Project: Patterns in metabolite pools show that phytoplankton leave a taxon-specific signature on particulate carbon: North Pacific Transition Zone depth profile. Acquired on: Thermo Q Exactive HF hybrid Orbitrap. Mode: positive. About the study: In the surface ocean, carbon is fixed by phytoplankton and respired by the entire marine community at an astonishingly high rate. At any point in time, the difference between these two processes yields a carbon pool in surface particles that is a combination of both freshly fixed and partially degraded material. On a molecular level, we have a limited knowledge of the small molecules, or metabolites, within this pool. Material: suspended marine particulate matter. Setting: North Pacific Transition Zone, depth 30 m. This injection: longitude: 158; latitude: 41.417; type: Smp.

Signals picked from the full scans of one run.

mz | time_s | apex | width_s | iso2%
210.112 | 274 | 4.4e4 | 5 | -
128.107 | 275 | 4.9e4 | 110 | -
215.062 | 275 | 4.8e4 | 29 | -
212.894 | 275 | 4.6e4 | 25 | -
421.150 | 276 | 1.8e5 | 12 | -
219.134 | 277 | 3.5e5 | 67 | -
248.059 | 278 | 9.4e4 | 17 | -
247.111 | 278 | 5.9e4 | 58 | -
215.106 | 279 | 2.1e5 | 14 | -
331.198 | 279 | 1.0e5 | 95 | -
188.038 | 279 | 6.2e4 | 13 | -
179.118 | 279 | 5.8e4 | 115 | -
85.051 | 279 | 5.3e4 | 13 | -
91.095 | 279 | 5.1e4 | 26 | -
365.141 | 279 | 4.9e4 | 15 | -
276.134 | 279 | 6.9e4 | 37 | -
138.091 | 279 | 5.6e4 | 36 | -
387.123 | 279 | 5.1e4 | 8 | -
119.061 | 283 | 1.4e5 | 27 | -
289.108 | 283 | 8.4e4 | 11 | -
246.134 | 284 | 8.0e4 | 35 | -
120.081 | 285 | 2.3e5 | 19 | -
262.068 | 285 | 1.7e5 | 25 | -
325.139 | 286 | 4.7e4 | 18 | -
177.088 | 287 | 5.7e4 | 15 | -
137.059 | 288 | 4.5e5 | 16 | -
119.036 | 288 | 1.3e5 | 15 | -
160.062 | 288 | 5.5e4 | 16 | -
658.251 | 288 | 4.4e4 | 35 | -
347.150 | 289 | 4.6e5 | 17 | -
190.957 | 289 | 4.4e5 | 185 | -
269.161 | 289 | 2.4e5 | 64 | -
258.109 | 289 | 1.0e5 | 20 | -
447.095 | 289 | 8.1e4 | 15 | -
386.042 | 289 | 1.9e5 | 16 | -
399.911 | 289 | 1.4e5 | 100 | -
251.106 | 289 | 6.2e4 | 63 | -
216.124 | 289 | 5.5e4 | 35 | -
182.081 | 290 | 1.9e5 | 21 | -
223.108 | 290 | 8.8e4 | 55 | -
288.290 | 290 | 5.3e4 | 176 | -
342.176 | 290 | 5.0e4 | 27 | -
198.080 | 292 | 8.2e4 | 14 | -
162.103 | 293 | 8.0e4 | 315 | -
87.092 | 293 | 6.5e4 | 142 | -
319.100 | 294 | 2.9e5 | 25 | -
315.148 | 294 | 5.2e4 | 28 | -
174.113 | 294 | 5.1e4 | 36 | -
205.071 | 296 | 4.7e4 | 29 | -
358.171 | 297 | 2.9e5 | 26 | -
282.143 | 297 | 4.7e4 | 91 | -
551.210 | 298 | 4.6e4 | 35 | -
244.133 | 299 | 4.5e4 | 36 | -
530.188 | 301 | 1.4e5 | 25 | -
152.057 | 301 | 8.2e4 | 32 | -
133.105 | 302 | 5.1e4 | 170 | -
129.066 | 303 | 1.8e5 | 48 | -
336.326 | 303 | 4.7e4 | 175 | -
281.888 | 303 | 4.5e4 | 9 | -
90.055 | 303 | 4.3e4 | 28 | -
430.222 | 304 | 4.7e4 | 58 | -
165.077 | 304 | 4.4e4 | 21 | -
279.890 | 305 | 1.6e5 | 9 | -
277.890 | 305 | 1.0e5 | 9 | -
85.077 | 305 | 6.4e4 | 115 | -
170.081 | 309 | 2.3e5 | 55 | -
167.007 | 309 | 1.3e5 | 25 | -
260.161 | 309 | 3.4e5 | 95 | -
236.910 | 309 | 1.4e5 | 26 | -
168.077 | 309 | 1.2e5 | 182 | -
127.070 | 309 | 9.4e4 | 29 | -
380.174 | 309 | 6.7e4 | 42 | -
339.921 | 309 | 6.1e4 | 20 | -
139.098 | 309 | 5.2e4 | 28 | -
149.014 | 309 | 4.5e4 | 12 | -
310.129 | 310 | 2.1e5 | 22 | -
145.979 | 310 | 1.6e5 | 26 | -
310.830 | 310 | 1.2e5 | 17 | -
218.048 | 310 | 8.1e4 | 13 | -
259.100 | 310 | 7.2e4 | 24 | -
158.081 | 310 | 6.9e4 | 36 | -
126.075 | 310 | 6.7e4 | 149 | -
614.205 | 310 | 5.0e4 | 20 | -
63.058 | 310 | 4.9e4 | 26 | -
113.084 | 310 | 4.4e4 | 36 | -
150.091 | 310 | 4.3e4 | 35 | -
242.113 | 311 | 1.3e5 | 20 | -
138.022 | 311 | 1.2e5 | 20 | -
192.030 | 311 | 6.9e4 | 25 | -
240.142 | 312 | 7.8e4 | 43 | -
545.817 | 312 | 6.0e4 | 15 | -
152.948 | 312 | 5.7e4 | 15 | -
194.886 | 313 | 3.9e5 | 22 | -
411.780 | 313 | 3.9e5 | 14 | -
502.711 | 313 | 1.3e5 | 13 | -
417.775 | 313 | 1.2e5 | 16 | -
504.710 | 313 | 9.9e4 | 12 | -
207.018 | 313 | 6.2e4 | 31 | -
500.713 | 313 | 4.9e4 | 12 | -
204.033 | 313 | 4.8e4 | 8 | -
276.196 | 314 | 3.0e5 | 193 | -
328.842 | 314 | 2.2e5 | 22 | -
456.885 | 314 | 2.0e5 | 34 | -
458.883 | 314 | 1.9e5 | 37 | -
365.207 | 314 | 1.8e5 | 223 | -
105.954 | 314 | 1.7e5 | 24 | -
234.912 | 314 | 1.5e5 | 18 | -
230.140 | 314 | 1.4e5 | 396 | -
230.060 | 314 | 1.2e5 | 19 | -
445.274 | 314 | 9.4e4 | 58 | -
274.151 | 314 | 7.7e4 | 50 | -
316.285 | 314 | 4.9e4 | 37 | -
230.103 | 314 | 4.6e4 | 8 | -
460.881 | 314 | 4.6e4 | 12 | -
299.161 | 314 | 4.5e4 | 34 | -
183.113 | 314 | 4.3e4 | 26 | -
533.800 | 315 | 1.2e5 | 28 | -
281.821 | 315 | 1.1e5 | 20 | -
243.134 | 315 | 4.8e4 | 41 | -
283.166 | 315 | 4.6e4 | 66 | -
506.708 | 315 | 4.3e4 | 7 | -
103.956 | 316 | 3.9e5 | 24 | -
283.819 | 316 | 1.5e5 | 19 | -
285.817 | 316 | 7.2e4 | 16 | -
172.044 | 316 | 5.0e4 | 15 | -
147.984 | 317 | 4.1e5 | 24 | -
238.914 | 317 | 1.5e5 | 19 | -
446.865 | 317 | 1.3e5 | 39 | -
196.083 | 317 | 1.1e5 | 10 | -
327.848 | 317 | 1.0e5 | 19 | -
315.043 | 317 | 9.2e4 | 22 | -
312.910 | 317 | 9.1e4 | 29 | -
308.832 | 317 | 8.7e4 | 16 | -
196.885 | 317 | 8.6e4 | 19 | -
192.888 | 318 | 4.1e5 | 25 | -
354.940 | 318 | 1.5e5 | 36 | -
187.004 | 318 | 1.0e5 | 28 | -
547.815 | 318 | 7.6e4 | 15 | -
182.093 | 318 | 6.2e4 | 13 | -
535.798 | 318 | 5.5e4 | 15 | -
196.097 | 318 | 5.4e4 | 27 | -
198.112 | 318 | 4.5e4 | 10 | -
219.899 | 319 | 2.7e5 | 22 | -
130.967 | 319 | 2.4e5 | 19 | -
221.898 | 319 | 2.3e5 | 27 | -
317.042 | 319 | 5.0e4 | 15 | -
189.002 | 319 | 4.3e4 | 4 | -
373.093 | 320 | 1.4e5 | 192 | -
353.207 | 320 | 1.0e5 | 241 | -
312.828 | 320 | 6.2e4 | 14 | -
255.939 | 320 | 6.1e4 | 19 | -
313.143 | 320 | 5.5e4 | 12 | -
173.129 | 320 | 5.3e4 | 56 | -
196.145 | 320 | 4.6e4 | 110 | -
531.802 | 320 | 8.9e4 | 21 | -
361.209 | 320 | 7.0e4 | 73 | -
373.962 | 321 | 7.9e4 | 23 | -
221.095 | 321 | 6.6e4 | 13 | -
256.093 | 321 | 5.5e4 | 17 | -
142.123 | 321 | 5.3e4 | 8 | -
166.072 | 322 | 2.9e5 | 20 | -
336.181 | 322 | 1.2e5 | 242 | -
313.044 | 322 | 6.7e4 | 10 | -
297.160 | 322 | 5.6e4 | 169 | -
156.102 | 323 | 8.7e4 | 14 | -
132.965 | 325 | 1.1e5 | 25 | -
370.234 | 325 | 9.0e4 | 177 | -
227.535 | 325 | 8.4e4 | 5 | -
285.030 | 325 | 8.0e4 | 49 | -
365.141 | 325 | 7.3e4 | 8 | -
398.994 | 325 | 7.0e4 | 23 | -
78.034 | 326 | 3.0e5 | 6 | -
428.276 | 326 | 1.4e5 | 26 | -
319.055 | 326 | 1.0e5 | 11 | -
137.071 | 326 | 8.6e4 | 50 | -
380.173 | 326 | 8.6e4 | 5 | -
175.108 | 326 | 7.4e4 | 17 | -
301.176 | 326 | 5.5e4 | 11 | -
138.175 | 327 | 2.6e5 | 4 | -
150.103 | 327 | 1.4e5 | 72 | -
79.042 | 327 | 1.3e5 | 6 | -
444.271 | 328 | 4.2e5 | 181 | -
137.937 | 328 | 2.6e5 | 9 | -
125.090 | 328 | 1.5e5 | 170 | -
384.221 | 328 | 1.3e5 | 13 | -
211.144 | 328 | 9.1e4 | 6 | -
223.896 | 328 | 8.9e4 | 23 | -
281.888 | 328 | 7.8e4 | 10 | -
294.145 | 328 | 1.2e5 | 70 | -
246.145 | 328 | 1.1e5 | 17 | -
224.095 | 329 | 3.4e5 | 29 | -
165.008 | 329 | 2.9e5 | 30 | -
331.934 | 329 | 2.0e5 | 16 | -
227.531 | 329 | 1.7e5 | 14 | -
138.014 | 329 | 1.3e5 | 11 | -
414.989 | 330 | 1.5e5 | 31 | -
165.102 | 330 | 1.3e5 | 293 | -
148.087 | 331 | 1.5e5 | 4 | -
210.087 | 331 | 1.4e5 | 185 | -
277.935 | 331 | 9.3e4 | 28 | -
